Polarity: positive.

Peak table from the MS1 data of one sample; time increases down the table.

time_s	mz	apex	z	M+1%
3	195.960	4.7e3	-	-
7	257.975	6.7e3	-	-
9	129.979	4.0e3	-	-
10	220.026	5.8e3	-	-
12	239.966	4.2e3	-	-
12	220.166	4.8e3	-	-
12	279.096	7.0e3	-	-
12	220.023	5.9e3	-	-
13	232.927	6.5e3	-	-
16	145.003	4.0e3	-	-
16	220.026	6.3e3	-	-
16	271.916	5.0e3	-	-
16	295.119	1.9e4	1	12
16	305.149	1.4e4	-	-
16	255.945	1.0e4	-	-
16	259.143	9.4e3	-	-
16	307.144	4.6e3	-	-
16	322.140	4.0e3	-	-
17	185.023	6.3e3	-	-
17	267.146	4.4e3	-	-
17	313.168	1.8e4	3	37
17	146.164	2.4e4	-	-
17	112.111	2.4e4	1	8
17	289.491	6.4e3	-	-
18	369.684	1.8e4	2	40
18	319.158	5.0e3	2	36
18	274.968	5.0e3	-	-
18	255.942	1.1e4	-	-
18	168.565	5.7e3	-	-
18	171.100	5.2e3	-	-
18	207.108	4.4e3	-	-
18	186.035	4.1e3	-	-
18	223.990	2.5e4	-	-
18	111.009	2.2e4	-	-
18	151.034	2.2e4	1	16
18	112.005	2.1e4	-	-
18	187.057	2.1e4	1	16
18	245.234	1.7e4	-	-
18	82.013	1.7e4	-	-
18	169.045	1.4e4	-	-
18	239.966	1.3e4	-	-
18	243.999	1.3e4	-	-
18	146.028	1.2e4	-	-
18	243.002	1.1e4	-	-
18	198.940	1.1e4	-	-
18	270.471	7.8e3	3	43
18	202.634	7.0e3	-	-
18	216.634	6.5e3	-	-
18	260.149	6.3e3	-	-
18	323.093	6.2e3	-	-
18	168.024	5.9e3	-	-
18	199.611	5.1e3	-	-
18	216.950	4.8e3	-	-
18	73.531	4.4e3	-	-
19	95.059	2.0e4	-	-
19	109.075	1.5e4	-	-
19	126.102	1.2e4	-	-
19	405.201	8.4e3	2	32
19	342.101	4.6e3	-	-
19	298.187	4.6e3	-	-
19	169.094	2.4e4	-	-
19	375.141	2.0e4	-	-
19	236.070	2.0e4	-	-
19	427.153	1.9e4	-	-
19	262.140	4.1e3	-	-
20	475.078	2.3e4	-	-
20	336.845	2.1e4	-	-
20	189.159	2.0e4	-	-
20	679.040	2.0e4	-	-
20	361.001	2.0e4	-	-
20	327.053	2.0e4	-	-
20	663.068	1.7e4	-	-
20	304.896	1.7e4	-	-
20	391.114	1.6e4	-	-
20	611.056	1.5e4	-	-
20	595.080	1.5e4	-	-
20	436.948	1.4e4	-	-
20	200.042	1.2e4	-	-
20	546.993	1.2e4	-	-
20	479.005	1.1e4	-	-
20	193.036	1.0e4	-	-
20	540.972	9.8e3	-	-
20	630.959	8.2e3	-	-
20	461.102	7.9e3	-	-
20	178.058	7.2e3	-	-
20	471.134	6.0e3	-	-
20	161.127	4.8e3	-	-
20	477.076	4.6e3	-	-
20	219.083	2.6e4	-	-
20	546.827	2.5e4	-	-
20	342.862	2.5e4	-	-
20	496.813	2.1e4	-	-
20	387.009	2.0e4	-	-
20	630.790	1.9e4	-	-
20	578.774	1.8e4	-	-
20	376.974	1.7e4	-	-
20	124.922	1.7e4	-	-
20	306.988	1.6e4	-	-
20	614.816	1.5e4	-	-
20	428.823	1.4e4	-	-
20	512.784	1.4e4	-	-
20	260.899	1.2e4	-	-
20	188.175	1.1e4	-	-
20	646.932	1.1e4	-	-
20	326.888	1.1e4	-	-
20	367.966	1.1e4	-	-
20	612.886	6.8e3	-	-
20	106.949	6.6e3	-	-
20	540.812	4.3e3	-	-
20	402.982	1.5e4	-	-
20	197.101	9.4e3	-	-
20	179.090	5.7e3	-	-
21	196.877	2.5e4	-	-
21	212.852	2.5e4	-	-
21	203.931	1.3e4	-	-
21	296.066	1.6e4	-	-
21	180.903	1.1e4	-	-
21	185.959	2.5e4	-	-
21	169.985	2.0e4	-	-
21	353.053	1.6e4	-	-
21	162.955	1.4e4	-	-
21	189.135	1.4e4	-	-
21	385.000	1.3e4	-	-
21	374.099	1.2e4	-	-
21	468.892	1.0e4	-	-
21	321.894	9.1e3	-	-
21	346.211	8.7e3	-	-
21	305.920	8.1e3	-	-
21	157.108	6.9e3	-	-
21	452.917	6.6e3	-	-
21	170.092	6.1e3	-	-
21	246.180	5.8e3	-	-
21	399.145	5.7e3	1	36
21	341.988	5.3e3	-	-
21	514.339	5.1e3	-	-
21	334.955	5.1e3	-	-
21	441.852	5.0e3	-	-
22	367.142	2.5e4	-	-
22	495.933	2.1e4	-	-
22	479.958	1.5e4	-	-
22	124.999	1.4e4	-	-
22	290.145	1.3e4	-	-
22	414.004	1.1e4	-	-
22	137.071	1.1e4	-	-
22	304.162	1.1e4	-	-
22	298.995	1.0e4	-	-
22	457.971	7.7e3	-	-
22	473.942	7.2e3	-	-
22	115.085	6.6e3	-	-
22	420.017	6.3e3	-	-
22	241.032	6.0e3	-	-
22	544.350	5.5e3	-	-
22	497.930	5.4e3	-	-
22	331.071	5.3e3	-	-
22	320.977	4.8e3	-	-
22	390.205	4.8e3	-	-
22	84.043	2.1e4	-	-
22	126.021	1.9e4	-	-
22	283.020	1.5e4	-	-
22	511.101	1.4e4	1	18
22	527.074	1.4e4	-	-
22	276.157	1.2e4	-	-
22	381.081	1.2e4	-	-
22	417.248	1.1e4	-	-
22	113.069	1.1e4	-	-
22	102.054	8.2e3	-	-
22	362.007	6.0e3	-	-
22	204.996	4.8e3	-	-
22	103.037	4.5e3	-	-
22	446.903	4.3e3	-	-
22	340.022	1.3e4	-	-
22	324.048	1.2e4	-	-
22	365.106	9.7e3	-	-
22	344.087	9.7e3	-	-
22	284.081	8.1e3	-	-
22	746.215	4.9e3	-	-
22	204.152	1.3e4	-	-
22	83.059	4.6e3	-	-
22	235.093	4.1e3	-	-
23	332.098	1.7e4	-	-
23	274.093	1.6e4	-	-
23	264.118	1.5e4	-	-
23	487.032	1.3e4	-	-
23	138.054	1.2e4	-	-
23	171.148	7.6e3	-	-
23	584.169	5.8e3	-	-
23	568.190	5.1e3	-	-
23	298.055	2.1e4	-	-
23	308.095	7.8e3	-	-
23	260.053	7.3e3	-	-
23	422.111	6.1e3	-	-
23	317.193	6.0e3	-	-
23	347.197	5.7e3	-	-
23	563.019	4.2e3	-	-
23	230.094	2.0e4	-	-
23	546.305	1.7e4	-	-
23	102.090	1.2e4	-	-
23	375.206	9.5e3	-	-
23	386.241	7.9e3	-	-
23	369.252	7.7e3	1	29
23	388.230	7.2e3	-	-
23	488.286	7.0e3	-	-
23	345.219	6.4e3	-	-
23	315.198	5.4e3	-	-
23	851.271	5.3e3	-	-
23	403.087	5.3e3	-	-
23	504.276	5.0e3	-	-
23	228.978	4.7e3	-	-
23	517.276	4.6e3	-	-
23	867.246	4.6e3	-	-
23	394.224	4.2e3	-	-
23	475.266	4.1e3	-	-
23	329.196	4.1e3	-	-
24	360.225	2.0e4	-	-
24	272.173	1.8e4	1	19
24	541.304	1.7e4	-	-
24	416.239	1.6e4	-	-
24	186.108	1.5e4	-	-
24	542.369	1.3e4	1	32
24	461.273	1.3e4	-	-
24	258.146	1.3e4	-	-
24	371.114	1.2e4	-	-
24	430.242	1.0e4	1	32
24	358.703	9.0e3	2	67
24	112.049	7.6e3	-	-
24	560.287	7.6e3	-	-
24	374.219	7.5e3	-	-
24	306.131	7.1e3	-	-
24	428.289	7.0e3	-	-
24	327.071	6.9e3	-	-
24	333.141	5.4e3	-	-
24	346.041	5.0e3	1	27
24	314.082	5.0e3	-	-
24	331.206	5.0e3	-	-
24	343.210	4.9e3	-	-
24	303.205	4.9e3	-	-
24	530.301	4.9e3	-	-
24	473.279	4.7e3	-	-
24	353.094	4.6e3	-	-
24	418.079	4.5e3	-	-
24	123.054	4.4e3	-	-
24	187.109	4.2e3	-	-
24	334.127	4.1e3	-	-
24	402.101	4.0e3	-	-
24	402.242	4.0e3	-	-
24	247.044	1.9e4	-	-
24	189.125	1.8e4	1	10
24	271.154	1.6e4	-	-
24	172.132	1.6e4	-	-
24	405.210	1.2e4	-	-
24	263.018	7.5e3	-	-
24	121.039	5.8e3	-	-
24	192.160	5.7e3	-	-
24	166.084	5.3e3	-	-
24	527.284	4.7e3	-	-
24	178.087	4.1e3	-	-
24	192.032	2.0e4	-	-
24	173.091	9.4e3	-	-
24	275.936	7.1e3	-	-
24	234.908	4.7e3	-	-
25	254.011	4.8e3	-	-
25	207.985	4.2e3	-	-
25	193.930	9.3e3	1	9
25	279.092	7.0e3	-	-
26	161.979	8.8e3	-	-
26	229.155	6.1e3	-	-
26	204.996	1.0e4	-	-
26	179.990	4.6e3	-	-
27	136.931	2.5e4	-	-
27	287.242	5.5e3	-	-
27	218.151	4.9e3	-	-
27	223.965	4.9e3	-	-
27	195.968	2.0e4	-	-
27	169.034	4.1e3	-	-
28	218.983	1.4e4	-	-
28	169.038	4.2e3	-	-
28	270.952	1.1e4	-	-
29	307.000	4.4e3	-	-
29	172.975	7.2e3	-	-
29	223.965	4.1e3	-	-
30	156.041	7.1e3	2	11
30	167.012	6.0e3	-	-
30	123.039	4.3e3	-	-
31	110.008	1.8e4	1	15
31	128.019	9.6e3	-	-
31	159.969	5.8e3	-	-
31	146.027	2.1e4	-	-
31	192.032	1.9e4	-	-
31	77.038	1.8e4	-	-
31	141.000	1.6e4	-	-
31	273.956	1.4e4	-	-
31	88.022	1.4e4	-	-
31	197.173	1.1e4	-	-
31	375.206	9.0e3	-	-
31	280.094	5.2e3	-	-
32	160.133	1.9e4	1	8
32	202.038	1.6e4	-	-
32	212.982	8.3e3	-	-
32	145.034	5.8e3	-	-
33	186.112	2.0e4	-	-
33	196.986	1.6e4	-	-
33	371.113	1.3e4	-	-
33	173.091	1.2e4	-	-
33	172.133	9.9e3	-	-
33	211.105	9.4e3	-	-
33	327.066	8.5e3	-	-
33	263.008	8.5e3	-	-
33	358.701	7.6e3	-	-
33	210.018	6.8e3	-	-
33	273.653	6.8e3	-	-
33	254.001	5.7e3	-	-
33	267.059	5.0e3	-	-
33	246.064	5.0e3	-	-
33	187.027	5.0e3	-	-
33	331.043	4.7e3	-	-
33	360.224	4.4e3	-	-
33	315.187	4.1e3	-	-
33	334.125	4.0e3	-	-
33	121.039	1.4e4	-	-
33	112.050	1.2e4	-	-
33	324.057	7.6e3	-	-
33	368.990	6.5e3	-	-
33	272.173	5.7e3	-	-
33	346.038	4.0e3	-	-
33	262.130	1.2e4	-	-
33	180.542	4.4e3	-	-
34	170.012	2.4e4	-	-
34	110.976	2.2e4	-	-
34	136.023	1.7e4	-	-
34	309.049	1.7e4	-	-
34	203.043	1.4e4	-	-
34	297.015	8.9e3	-	-
34	154.035	7.3e3	-	-
34	173.012	7.2e3	-	-
34	252.988	6.9e3	-	-
34	316.987	5.7e3	-	-
34	315.025	4.2e3	-	-
34	188.024	2.2e4	-	-
34	393.002	6.7e3	-	-
34	290.135	5.5e3	-	-
34	244.971	4.8e3	-	-
34	277.032	4.6e3	-	-
34	206.032	4.4e3	-	-
34	183.009	4.4e3	-	-
34	377.023	4.2e3	-	-
34	365.009	4.0e3	-	-
34	145.133	1.8e4	-	-
34	346.996	1.7e4	-	-
34	271.687	5.8e3	-	-
34	158.504	5.2e3	-	-
34	441.110	4.2e3	-	-
34	148.043	4.2e3	-	-
34	302.970	7.5e3	1	14
35	337.056	6.8e3	-	-
35	96.045	5.8e3	-	-
35	87.026	5.5e3	-	-
35	324.043	2.3e4	1	12
36	308.090	2.1e4	1	12
36	160.029	8.7e3	-	-
36	300.009	7.4e3	-	-
36	206.021	5.7e3	-	-
36	401.063	5.3e3	-	-
36	205.021	2.5e4	-	-
36	193.003	2.5e4	-	-
36	272.967	2.4e4	-	-
36	128.107	2.3e4	1	10
36	374.027	2.2e4	-	-
36	409.001	2.2e4	1	12
36	311.031	1.9e4	-	-
36	295.062	1.1e4	-	-
36	156.020	1.1e4	2	18
36	120.019	9.6e3	-	-
36	239.009	7.5e3	-	-
36	358.044	5.8e3	-	-
36	288.027	5.2e3	2	28
36	341.057	5.0e3	1	31
36	291.995	4.6e3	-	-
36	216.020	4.6e3	-	-
36	327.003	4.3e3	-	-
36	88.000	4.2e3	-	-
36	237.989	2.0e4	-	-
36	117.518	1.1e4	-	-
36	236.970	1.0e4	-	-
36	108.513	8.3e3	-	-
36	94.040	5.8e3	-	-
36	341.061	5.1e3	-	-
37	231.098	6.5e3	-	-
38	218.983	5.4e3	-	-
38	387.188	5.7e3	1	22
38	258.943	5.6e3	-	-
38	404.016	4.1e3	-	-
39	229.155	1.3e4	-	-
40	154.992	5.9e3	-	-
40	405.209	1.1e4	1	16
40	282.119	8.0e3	-	-
40	428.285	4.2e3	1	26
41	125.516	4.6e3	-	-
41	255.003	6.6e3	-	-
41	250.093	6.4e3	1	13
41	84.044	4.7e3	-	-
